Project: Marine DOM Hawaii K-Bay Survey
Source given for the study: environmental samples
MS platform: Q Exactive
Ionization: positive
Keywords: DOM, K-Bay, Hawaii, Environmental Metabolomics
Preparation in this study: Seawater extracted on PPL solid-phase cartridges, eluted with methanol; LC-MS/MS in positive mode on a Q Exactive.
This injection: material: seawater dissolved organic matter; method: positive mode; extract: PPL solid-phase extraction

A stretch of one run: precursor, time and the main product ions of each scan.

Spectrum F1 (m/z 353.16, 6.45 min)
85.029;0.65 99.044;0.64 111.044;0.66 143.071;0.58 163.133;0.74 191.164;0.70 291.159;0.57 319.154;0.70 337.165;0.75 353.157;1.00

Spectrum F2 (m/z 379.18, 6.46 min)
148.076;0.81 273.149;0.61 299.164;0.64 301.144;0.79 315.159;1.00 317.174;0.67 345.170;0.96 361.165;0.95 363.141;0.66 363.183;1.00

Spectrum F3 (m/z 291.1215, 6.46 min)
93.070;0.16 131.085;0.17 157.101;0.18 171.117;0.19 185.096;0.15 185.132;0.18 227.143;0.16 245.154;0.17 273.148;0.19 291.120;1.00

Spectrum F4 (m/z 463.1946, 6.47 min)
93.070;0.20 107.086;0.16 109.065;0.22 123.080;0.18 133.101;0.17 199.112;0.17 429.189;0.18 445.186;0.20 447.346;0.18 463.197;1.00

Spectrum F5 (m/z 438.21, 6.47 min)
93.070;0.51 109.065;0.49 135.081;0.51 229.121;0.51 343.153;0.53 357.170;1.00 375.183;0.91 385.160;0.52 403.176;0.91 421.190;0.99

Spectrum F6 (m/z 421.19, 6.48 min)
133.101;0.13 143.086;0.12 145.102;0.12 157.102;0.13 341.176;0.14 385.166;0.13 387.185;0.14 403.175;0.28 405.154;0.12 421.184;1.00

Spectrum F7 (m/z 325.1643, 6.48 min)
119.086;0.43 145.102;0.39 159.117;0.44 161.096;0.37 247.133;0.44 263.127;0.52 291.159;0.38 307.154;0.59 309.132;0.46 325.162;1.00

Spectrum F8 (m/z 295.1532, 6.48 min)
109.065;0.28 119.086;0.26 145.101;0.25 161.096;0.32 175.112;0.24 189.127;0.26 217.123;0.26 231.139;0.27 277.143;0.45 295.152;1.00

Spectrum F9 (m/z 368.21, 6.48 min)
159.117;0.48 287.164;0.56 291.122;0.48 305.137;0.55 305.173;0.56 333.132;0.63 333.170;1.00 351.145;0.53 351.181;0.78 368.206;0.66

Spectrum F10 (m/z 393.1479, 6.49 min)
95.049;0.10 173.096;0.09 261.109;0.10 313.142;0.10 329.172;0.10 331.154;0.12 359.148;0.14 375.183;0.12 377.158;0.18 393.152;1.00

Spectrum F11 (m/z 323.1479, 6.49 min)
115.075;0.26 133.101;0.23 159.117;0.25 171.117;0.25 217.123;0.24 231.138;0.25 245.117;0.24 259.134;0.26 305.138;0.30 323.147;1.00

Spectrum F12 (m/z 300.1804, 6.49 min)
83.049;0.45 107.086;0.51 123.081;0.47 177.091;0.49 181.086;0.45 205.123;0.58 223.131;0.57 255.141;0.56 265.143;0.96 283.153;1.00

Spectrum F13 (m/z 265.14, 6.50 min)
87.044;0.47 105.070;0.26 119.086;0.30 145.102;0.31 159.117;0.33 187.112;0.29 205.123;0.38 219.138;0.41 247.133;0.52 265.142;1.00

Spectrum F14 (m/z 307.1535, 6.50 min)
119.086;0.21 159.117;0.24 173.096;0.20 187.112;0.26 201.127;0.22 229.122;0.22 243.138;0.20 261.148;0.29 289.143;0.32 307.153;1.00

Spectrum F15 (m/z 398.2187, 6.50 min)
229.123;0.51 303.122;0.66 303.159;0.60 317.145;0.58 317.170;0.61 335.148;0.53 335.179;0.59 345.170;0.69 363.143;0.76 363.183;1.00

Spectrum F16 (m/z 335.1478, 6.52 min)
145.101;0.17 229.123;0.16 243.139;0.13 271.134;0.17 271.166;0.15 289.143;0.22 317.138;0.20 317.176;0.19 319.154;0.19 335.147;1.00

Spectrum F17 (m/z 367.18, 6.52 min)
145.101;0.52 173.096;0.47 243.138;0.46 291.121;0.44 305.138;0.43 305.174;0.64 315.158;0.52 333.170;1.00 351.143;0.49 351.181;0.72

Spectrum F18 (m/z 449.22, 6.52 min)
93.070;0.68 95.049;0.72 107.085;0.73 109.101;0.70 119.086;0.84 121.065;0.73 123.080;0.67 201.091;0.72 387.180;0.66 415.176;1.00

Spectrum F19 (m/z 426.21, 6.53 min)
109.065;0.64 145.101;0.59 313.143;0.58 327.159;0.64 331.155;0.59 345.171;0.76 373.162;0.74 377.161;0.63 391.177;1.00 409.193;0.60

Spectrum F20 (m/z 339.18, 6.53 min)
97.028;0.41 101.060;1.00 161.096;0.46 163.133;0.68 259.132;0.44 277.143;0.63 305.137;0.68 321.169;0.40 323.149;0.75 339.178;0.68

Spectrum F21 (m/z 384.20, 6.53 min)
111.044;0.42 229.122;0.45 243.137;0.46 289.143;0.56 303.159;0.74 307.154;0.39 321.170;0.46 331.155;0.77 349.165;1.00 367.181;0.44

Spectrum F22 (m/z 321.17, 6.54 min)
145.101;0.20 157.050;0.33 159.117;0.21 187.112;0.18 204.138;0.20 257.153;0.27 275.161;0.20 285.148;0.20 303.159;0.39 321.169;1.00

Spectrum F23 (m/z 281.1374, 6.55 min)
119.086;0.43 133.101;0.43 175.112;0.45 203.107;0.49 221.117;0.42 247.132;0.68 263.127;0.41 264.078;0.41 265.143;0.41 281.137;1.00

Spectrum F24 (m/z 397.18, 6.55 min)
101.060;0.47 185.096;0.44 299.163;0.47 317.138;0.44 317.175;0.67 335.148;0.51 345.170;0.72 363.143;0.80 363.181;1.00 381.151;0.63

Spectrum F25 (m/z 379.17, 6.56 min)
171.117;0.21 299.163;0.20 315.158;0.21 317.175;0.25 333.170;0.21 345.170;0.27 361.165;0.20 363.146;0.21 363.181;0.26 379.174;1.00

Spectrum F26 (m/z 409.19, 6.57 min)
145.101;0.19 285.148;0.20 329.138;0.20 331.155;0.19 375.138;0.29 375.184;0.35 391.176;0.23 393.148;0.28 393.200;0.21 409.187;1.00

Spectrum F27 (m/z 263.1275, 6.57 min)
119.086;0.20 133.101;0.22 157.101;0.25 159.117;0.20 175.112;0.23 203.107;0.27 217.123;0.31 232.097;0.22 245.117;0.23 263.127;1.00

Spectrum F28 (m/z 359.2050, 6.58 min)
95.086;0.01 105.070;0.01 109.065;0.01 119.086;0.01 185.115;0.02 213.146;0.42 214.150;0.06 256.228;0.01 319.153;0.01 359.205;1.00

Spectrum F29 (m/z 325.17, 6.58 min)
107.085;0.67 119.086;0.78 145.101;0.71 159.117;0.65 173.133;0.65 187.111;0.72 291.159;0.87 307.153;0.73 309.132;1.00 309.169;0.79

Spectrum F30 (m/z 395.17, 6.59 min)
119.085;0.24 157.101;0.31 271.190;0.54 285.148;0.29 315.159;0.47 333.169;0.38 343.155;0.26 361.165;0.53 379.177;0.44 395.167;1.00

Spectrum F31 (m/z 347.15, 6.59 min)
157.101;0.12 171.116;0.11 199.112;0.11 203.108;0.12 241.123;0.13 255.139;0.11 283.168;0.11 329.138;0.12 329.175;0.16 347.147;1.00

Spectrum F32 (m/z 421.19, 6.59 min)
109.065;0.12 133.101;0.12 157.101;0.12 173.096;0.12 297.149;0.12 357.170;0.15 359.186;0.13 387.183;0.13 403.173;0.18 421.185;1.00

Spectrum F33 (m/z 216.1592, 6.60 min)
81.070;0.09 93.070;0.08 97.101;0.07 121.101;0.40 138.128;0.11 139.112;0.35 149.096;0.11 156.138;0.12 184.133;1.00 185.137;0.15

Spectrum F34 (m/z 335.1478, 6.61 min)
161.096;0.14 229.123;0.14 243.139;0.15 271.168;0.14 273.148;0.17 289.143;0.19 317.138;0.21 317.175;0.17 319.155;0.15 335.147;1.00

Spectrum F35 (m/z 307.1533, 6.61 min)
171.116;0.19 187.112;0.21 201.127;0.20 217.050;0.34 243.138;0.23 261.148;0.24 289.107;0.19 289.143;0.32 289.179;0.22 307.152;1.00

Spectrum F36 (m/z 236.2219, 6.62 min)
110.073;0.10 139.052;0.05 159.117;0.10 177.091;0.07 177.127;0.05 181.086;0.05 191.107;0.05 195.115;1.00 196.118;0.12 219.138;0.07

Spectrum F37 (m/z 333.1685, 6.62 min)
133.101;0.15 157.102;0.16 171.116;0.18 227.143;0.16 241.123;0.17 287.129;0.16 287.164;0.23 315.159;0.34 316.157;0.15 333.168;1.00

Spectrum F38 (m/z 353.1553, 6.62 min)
87.044;0.44 99.044;0.38 157.050;0.48 163.133;0.43 191.164;0.64 273.148;0.37 291.159;0.42 319.154;0.77 337.165;0.62 353.157;1.00

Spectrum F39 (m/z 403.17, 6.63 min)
93.070;0.09 107.086;0.10 119.086;0.10 121.065;0.09 133.101;0.12 135.081;0.09 161.097;0.08 357.169;0.09 385.164;0.10 403.175;1.00

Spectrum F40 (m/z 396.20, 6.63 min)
109.065;0.47 255.138;0.46 273.149;0.43 301.143;0.51 315.158;0.69 319.154;0.54 333.170;0.84 343.154;0.66 361.164;1.00 379.178;0.90

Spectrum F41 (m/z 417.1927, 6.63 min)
93.070;0.13 95.049;0.15 97.065;0.16 109.065;0.17 119.086;0.16 133.101;0.13 173.096;0.14 377.160;0.16 395.025;0.15 417.193;1.00

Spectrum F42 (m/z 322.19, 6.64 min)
157.050;1.00 171.117;0.52 217.123;0.83 245.117;0.70 259.133;0.69 277.143;0.68 287.133;0.54 287.164;0.54 305.138;1.00 305.175;0.81

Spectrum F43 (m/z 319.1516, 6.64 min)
119.086;0.13 171.117;0.15 199.112;0.12 213.128;0.14 241.122;0.16 255.139;0.12 259.133;0.13 273.149;0.17 301.143;0.22 319.153;1.00

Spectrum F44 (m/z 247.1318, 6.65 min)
119.086;0.06 124.087;0.99 125.090;0.06 159.117;0.09 187.075;0.06 187.111;0.11 201.128;0.07 229.086;0.07 229.123;0.09 247.131;1.00

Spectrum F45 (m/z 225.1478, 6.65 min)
119.086;0.07 121.101;1.00 122.105;0.12 149.096;0.08 161.133;0.13 165.091;0.07 179.143;0.09 207.138;0.38 208.142;0.07 225.149;0.20

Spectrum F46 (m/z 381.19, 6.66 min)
171.117;0.34 257.154;0.39 301.143;0.45 303.159;0.39 305.138;0.36 319.154;0.50 347.149;0.71 347.186;0.50 365.160;0.67 381.190;1.00

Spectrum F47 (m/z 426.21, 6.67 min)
95.049;0.40 135.081;0.43 299.164;0.41 331.154;0.43 345.171;0.55 359.150;0.43 363.184;0.46 373.163;0.50 391.175;1.00 409.192;0.56

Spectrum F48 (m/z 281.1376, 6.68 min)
119.086;0.38 133.101;0.35 161.096;0.35 175.112;0.39 203.107;0.39 217.122;0.33 221.117;0.34 263.129;0.37 265.143;0.47 281.137;1.00

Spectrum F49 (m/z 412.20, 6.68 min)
271.133;0.58 299.128;0.44 317.138;0.56 331.153;0.65 335.151;0.44 349.165;0.61 359.151;0.50 363.144;0.57 377.158;1.00 395.171;0.61

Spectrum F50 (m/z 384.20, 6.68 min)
111.044;0.51 229.123;0.56 243.138;0.51 289.143;0.71 303.159;0.65 307.154;0.53 321.170;0.76 331.154;0.53 349.165;1.00 367.178;0.74

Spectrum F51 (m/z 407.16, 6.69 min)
95.049;0.58 107.086;0.53 109.065;0.56 119.086;0.62 171.117;0.55 261.110;1.00 327.159;0.66 373.165;0.67 375.143;0.58 391.176;0.99

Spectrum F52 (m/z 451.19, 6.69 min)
81.070;0.16 83.049;0.16 95.049;0.16 109.065;0.19 119.086;0.19 123.081;0.19 157.102;0.16 417.194;0.23 435.204;0.16 451.195;1.00

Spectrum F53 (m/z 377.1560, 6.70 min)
119.085;0.13 301.143;0.12 313.143;0.13 313.179;0.12 315.158;0.17 343.154;0.15 359.147;0.15 359.187;0.12 361.165;0.24 377.158;1.00

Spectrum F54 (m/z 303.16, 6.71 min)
97.065;0.22 107.086;0.23 145.101;0.23 157.101;0.21 167.070;0.23 237.113;0.39 243.137;0.22 257.153;0.30 285.148;0.31 303.158;1.00

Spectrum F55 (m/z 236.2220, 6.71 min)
95.049;0.06 109.065;0.05 110.073;0.10 159.117;0.15 163.075;0.06 177.127;0.07 181.086;0.08 195.115;1.00 196.118;0.14 219.138;0.08

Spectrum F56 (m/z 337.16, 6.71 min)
119.085;0.24 157.101;0.23 231.138;0.22 259.133;0.28 273.149;0.31 275.165;0.25 303.158;0.33 319.154;0.34 321.170;0.39 337.163;1.00

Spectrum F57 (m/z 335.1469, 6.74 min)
119.086;0.14 243.138;0.13 271.135;0.16 271.168;0.16 289.143;0.17 301.143;0.16 317.138;0.20 317.174;0.19 319.154;0.17 335.146;1.00

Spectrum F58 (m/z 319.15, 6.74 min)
107.086;0.14 131.085;0.13 157.101;0.14 171.118;0.16 227.144;0.14 238.141;0.18 259.133;0.18 273.148;0.21 301.142;0.21 319.153;1.00

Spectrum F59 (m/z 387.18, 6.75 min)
107.086;0.14 135.080;0.14 163.075;0.20 215.107;0.13 275.128;0.13 293.139;0.15 307.155;0.13 339.145;0.17 353.159;0.19 387.180;1.00

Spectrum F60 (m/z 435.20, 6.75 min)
97.065;0.16 105.070;0.17 107.085;0.15 109.065;0.16 119.085;0.20 121.065;0.17 133.065;0.15 401.154;0.26 417.191;0.21 435.206;1.00

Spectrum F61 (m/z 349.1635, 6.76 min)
119.086;0.16 173.081;0.18 243.138;0.15 257.153;0.14 285.148;0.19 303.158;0.18 331.154;0.22 331.191;0.15 333.170;0.18 349.163;1.00

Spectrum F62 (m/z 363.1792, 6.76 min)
239.144;0.19 285.148;0.19 299.164;0.21 301.143;0.19 317.175;0.23 327.159;0.21 345.170;0.31 347.149;0.28 347.186;0.19 363.179;1.00

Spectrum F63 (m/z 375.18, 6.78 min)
93.070;0.12 107.086;0.12 311.165;0.12 313.143;0.12 329.175;0.14 335.147;0.14 357.132;0.11 357.169;0.14 359.150;0.12 375.180;1.00

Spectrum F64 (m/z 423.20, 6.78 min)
109.065;0.27 119.086;0.36 157.101;0.26 329.139;0.27 343.154;0.43 361.164;0.39 389.158;0.54 389.199;0.28 407.166;0.39 423.205;1.00

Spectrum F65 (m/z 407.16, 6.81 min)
107.085;0.64 157.101;0.63 161.096;0.70 215.107;0.64 261.110;0.72 343.191;0.64 345.170;0.75 373.164;0.90 389.154;0.97 391.178;1.00

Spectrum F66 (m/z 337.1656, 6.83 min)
171.117;0.22 245.153;0.20 257.154;0.21 273.149;0.29 291.158;0.22 303.159;0.37 319.154;0.35 320.156;0.19 321.170;0.36 337.163;1.00

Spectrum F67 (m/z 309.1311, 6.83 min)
109.065;0.20 119.086;0.26 133.101;0.21 161.096;0.19 171.117;0.20 231.139;0.24 277.106;0.32 291.159;0.28 293.138;0.21 309.131;1.00

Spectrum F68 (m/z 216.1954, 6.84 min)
81.070;0.37 83.086;0.57 95.086;0.29 97.101;0.42 107.086;0.42 121.101;0.33 128.107;0.20 163.148;1.00 181.159;0.52 198.185;0.24

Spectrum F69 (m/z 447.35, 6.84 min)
83.049;0.93 95.049;1.00 107.086;0.92 121.065;0.99 135.080;0.99 149.096;0.79 163.075;0.92 197.096;0.94 213.147;0.87 447.347;0.75

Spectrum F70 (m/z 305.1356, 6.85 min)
93.070;0.12 105.070;0.12 119.086;0.14 157.101;0.14 159.117;0.13 171.117;0.14 259.169;0.17 287.129;0.14 287.164;0.20 305.136;1.00

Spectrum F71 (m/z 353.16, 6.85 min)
87.044;0.53 99.044;0.34 115.112;0.30 119.086;0.23 191.164;0.48 273.148;0.31 291.159;0.34 319.154;0.55 337.165;0.42 353.159;1.00

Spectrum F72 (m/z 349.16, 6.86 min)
173.081;0.21 183.117;0.18 197.133;0.16 243.137;0.19 271.133;0.19 285.148;0.24 303.159;0.19 331.154;0.26 333.170;0.20 349.163;1.00

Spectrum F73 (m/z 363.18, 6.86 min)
171.117;0.18 285.148;0.20 299.163;0.27 301.180;0.18 317.175;0.26 327.159;0.19 345.170;0.40 346.170;0.22 347.148;0.29 363.180;1.00

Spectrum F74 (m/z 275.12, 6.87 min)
131.038;0.18 147.033;0.11 149.049;0.55 167.059;0.13 189.080;0.55 207.091;0.47 247.122;1.00 248.125;0.16 265.132;0.18 275.116;0.99

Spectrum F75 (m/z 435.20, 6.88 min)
93.070;0.17 107.086;0.22 123.080;0.17 135.081;0.17 161.096;0.17 355.153;0.18 401.159;0.19 417.190;0.20 419.165;0.22 435.206;1.00

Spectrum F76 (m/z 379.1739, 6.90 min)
157.102;0.21 171.117;0.23 301.142;0.21 315.159;0.27 317.175;0.31 319.154;0.23 345.170;0.42 361.164;0.33 363.182;0.36 379.174;1.00

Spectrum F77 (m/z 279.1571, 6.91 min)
119.086;0.23 131.086;0.22 143.086;0.31 145.101;0.26 159.117;0.23 173.096;0.24 189.092;0.29 201.127;0.22 261.148;0.31 279.158;1.00

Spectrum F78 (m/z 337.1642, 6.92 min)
145.101;0.29 231.138;0.28 257.154;0.29 259.133;0.35 273.149;0.30 303.159;0.39 319.116;0.34 319.154;0.31 321.170;0.39 337.163;1.00

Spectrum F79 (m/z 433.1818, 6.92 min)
93.070;0.11 95.049;0.12 95.086;0.10 109.065;0.11 121.065;0.10 145.101;0.11 165.091;0.11 183.117;0.11 415.175;0.10 433.185;1.00

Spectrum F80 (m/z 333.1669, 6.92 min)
119.086;0.14 173.081;0.17 205.085;0.14 227.106;0.14 241.123;0.17 269.154;0.17 287.164;0.20 301.143;0.19 315.159;0.27 333.168;1.00

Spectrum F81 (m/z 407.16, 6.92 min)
119.086;0.80 255.138;0.74 261.109;0.74 327.158;0.77 345.170;0.75 373.164;1.00 375.139;0.73 389.152;0.73 389.204;0.76 391.174;0.99

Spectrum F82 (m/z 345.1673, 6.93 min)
83.049;0.12 119.086;0.12 135.080;0.13 145.101;0.13 177.091;0.12 299.164;0.18 305.137;0.13 327.159;0.13 329.137;0.13 345.169;1.00

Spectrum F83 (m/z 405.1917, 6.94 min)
93.070;0.11 95.086;0.10 105.070;0.11 107.086;0.13 119.086;0.14 133.101;0.10 341.175;0.11 387.179;0.14 389.159;0.10 405.190;1.00

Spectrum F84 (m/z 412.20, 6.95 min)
107.086;0.46 157.102;0.47 161.096;0.47 317.139;0.63 331.154;0.52 335.151;0.55 349.165;0.63 377.156;1.00 377.197;0.50 395.169;0.56

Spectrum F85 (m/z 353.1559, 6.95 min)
87.044;0.20 99.044;0.10 152.045;0.11 163.133;0.10 191.164;0.09 273.148;0.10 291.158;0.12 319.154;0.16 337.165;0.17 353.158;1.00

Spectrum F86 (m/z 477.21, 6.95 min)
105.070;0.29 107.086;0.28 119.086;0.26 121.065;0.22 133.101;0.26 135.081;0.27 145.101;0.25 149.097;0.24 459.201;0.24 477.216;1.00

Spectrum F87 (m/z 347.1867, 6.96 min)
171.116;0.55 173.081;1.00 187.096;0.63 243.138;0.58 257.154;0.66 285.148;0.69 303.158;0.62 331.154;0.82 331.191;0.56 333.170;0.79

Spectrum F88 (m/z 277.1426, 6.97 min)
81.070;0.16 157.050;0.16 171.117;0.16 213.923;0.18 217.086;0.20 217.122;0.20 231.138;0.25 245.079;0.21 259.132;0.26 277.142;1.00

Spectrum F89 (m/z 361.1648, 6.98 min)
93.070;0.11 95.049;0.09 107.085;0.11 109.065;0.12 131.086;0.09 200.091;0.22 297.148;0.10 315.159;0.13 343.154;0.14 361.163;1.00

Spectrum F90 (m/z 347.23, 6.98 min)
145.101;0.01 158.081;0.03 271.153;0.02 283.168;0.01 301.178;0.01 311.163;0.01 329.175;0.02 330.173;0.01 331.154;0.01 347.231;1.00

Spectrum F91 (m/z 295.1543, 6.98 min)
107.085;0.37 119.086;0.35 121.101;0.33 175.112;0.41 203.107;0.33 217.124;0.37 231.139;0.38 277.143;0.43 279.159;0.34 295.152;1.00

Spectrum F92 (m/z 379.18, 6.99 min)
95.049;0.57 133.101;0.47 157.101;0.51 199.112;0.53 299.163;0.63 315.159;0.64 317.175;0.71 345.170;0.87 361.164;0.60 363.181;1.00

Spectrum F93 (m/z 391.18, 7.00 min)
81.070;0.05 105.070;0.05 149.024;1.00 150.027;0.09 159.081;0.05 167.034;0.09 171.117;0.05 327.158;0.05 373.162;0.07 375.181;0.05

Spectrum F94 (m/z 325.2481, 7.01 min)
81.070;0.52 119.085;0.73 133.101;0.58 175.112;0.57 255.174;0.54 273.185;1.00 290.210;0.67 291.159;0.57 307.154;0.76 309.169;0.50

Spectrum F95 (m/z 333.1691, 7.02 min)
137.060;0.11 157.101;0.14 213.128;0.12 255.138;0.14 269.154;0.17 273.149;0.12 287.164;0.22 301.143;0.18 315.158;0.25 333.168;1.00

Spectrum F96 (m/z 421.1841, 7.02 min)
95.049;0.14 97.065;0.15 119.086;0.14 171.117;0.15 297.148;0.14 341.175;0.14 387.179;0.17 403.174;0.14 405.194;0.20 421.183;1.00

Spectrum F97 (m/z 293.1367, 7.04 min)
105.070;0.19 145.101;0.18 159.117;0.23 173.096;0.19 187.112;0.18 247.133;0.18 275.129;0.17 275.164;0.27 277.144;0.17 293.137;1.00

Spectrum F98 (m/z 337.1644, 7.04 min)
259.133;0.45 273.149;0.27 275.164;0.25 301.143;0.25 302.146;0.23 303.158;0.32 319.154;0.51 320.155;0.27 321.170;0.30 337.163;1.00

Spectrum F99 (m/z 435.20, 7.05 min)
83.049;0.15 95.049;0.19 105.070;0.16 121.065;0.15 145.101;0.14 355.192;0.14 401.197;0.15 417.192;0.17 418.189;0.14 435.204;1.00

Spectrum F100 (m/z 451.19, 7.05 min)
95.086;0.26 125.060;0.24 147.080;0.27 161.097;0.30 171.117;0.25 371.186;0.24 389.196;0.25 417.195;0.33 435.201;0.24 451.192;1.00

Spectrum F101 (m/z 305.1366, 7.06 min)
119.086;0.25 145.102;0.20 157.102;0.20 159.117;0.24 161.096;0.22 171.117;0.22 259.169;0.24 287.127;0.25 287.163;0.38 305.136;1.00

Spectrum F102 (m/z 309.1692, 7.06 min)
107.086;0.36 119.086;0.45 123.081;0.35 133.102;0.37 138.091;0.43 143.106;0.35 203.107;0.37 231.137;0.35 293.138;0.35 309.168;1.00

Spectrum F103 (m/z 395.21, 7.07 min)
101.060;0.65 107.086;0.33 171.117;0.34 212.201;0.37 315.158;0.49 333.170;0.54 343.155;0.43 361.165;0.65 379.176;0.52 395.213;1.00

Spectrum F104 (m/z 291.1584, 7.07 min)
107.086;0.17 119.085;0.18 145.101;0.21 157.101;0.24 159.117;0.16 171.117;0.20 231.138;0.17 245.153;0.23 273.148;0.32 291.158;1.00

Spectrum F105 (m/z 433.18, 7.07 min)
95.049;0.16 95.086;0.14 107.086;0.11 109.065;0.10 109.101;0.12 119.086;0.12 145.101;0.10 401.159;0.11 415.173;0.11 433.181;1.00

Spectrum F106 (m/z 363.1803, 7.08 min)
123.081;0.17 171.117;0.19 271.169;0.18 299.164;0.23 301.142;0.20 317.174;0.25 329.138;0.19 345.170;0.30 347.149;0.22 363.179;1.00

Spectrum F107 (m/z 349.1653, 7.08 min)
135.044;0.16 145.101;0.19 173.133;0.18 287.164;0.17 303.159;0.19 315.158;0.17 331.154;0.24 331.191;0.23 333.170;0.20 349.163;1.00

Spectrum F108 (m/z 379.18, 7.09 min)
109.065;0.41 119.086;0.48 133.101;0.39 273.149;0.39 299.163;0.55 315.159;0.46 317.174;0.77 345.170;0.91 361.162;0.56 363.181;1.00

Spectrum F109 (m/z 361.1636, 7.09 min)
105.070;0.09 107.086;0.10 133.101;0.09 161.096;0.09 200.091;0.14 297.148;0.09 315.158;0.12 343.155;0.14 343.191;0.09 361.163;1.00

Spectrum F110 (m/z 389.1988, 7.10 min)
93.070;0.16 95.086;0.16 109.065;0.14 119.085;0.14 121.101;0.15 123.080;0.14 133.101;0.13 145.101;0.16 371.186;0.17 389.196;1.00

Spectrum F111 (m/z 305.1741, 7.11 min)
105.070;0.21 109.029;0.23 145.101;0.31 157.101;0.24 171.117;0.21 199.112;0.23 245.118;0.22 259.131;0.21 287.164;0.39 305.173;1.00

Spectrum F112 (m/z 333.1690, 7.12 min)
105.070;0.17 119.086;0.17 133.101;0.15 157.101;0.17 171.117;0.15 269.153;0.15 287.163;0.51 301.143;0.20 315.159;0.30 333.168;1.00

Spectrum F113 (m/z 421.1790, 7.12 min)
81.070;0.13 109.065;0.18 121.101;0.12 123.081;0.13 135.080;0.16 341.176;0.14 359.186;0.15 387.185;0.20 405.191;0.13 421.183;1.00

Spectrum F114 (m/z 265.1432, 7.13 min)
159.117;0.21 187.112;0.15 205.123;0.20 219.138;0.21 225.109;0.13 233.080;0.13 233.117;0.14 247.133;0.21 249.149;0.16 265.143;1.00

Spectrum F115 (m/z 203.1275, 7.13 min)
79.054;0.09 83.086;0.23 97.101;0.85 98.105;0.09 107.086;0.31 125.096;1.00 126.100;0.12 135.081;0.20 153.091;0.14 203.128;0.26

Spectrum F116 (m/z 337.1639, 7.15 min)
107.086;0.24 157.101;0.25 231.139;0.25 235.133;0.35 273.149;0.28 275.163;0.24 303.159;0.28 319.154;0.34 321.169;0.36 337.162;1.00

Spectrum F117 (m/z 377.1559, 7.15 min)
107.086;0.12 183.116;0.15 269.156;0.13 299.163;0.13 315.159;0.18 331.154;0.13 343.155;0.17 359.186;0.15 361.164;0.27 377.157;1.00

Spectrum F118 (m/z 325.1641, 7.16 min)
107.085;0.35 119.086;0.34 159.117;0.38 175.112;0.33 229.122;0.33 247.132;0.36 291.159;0.34 307.154;0.32 309.170;0.40 325.162;1.00
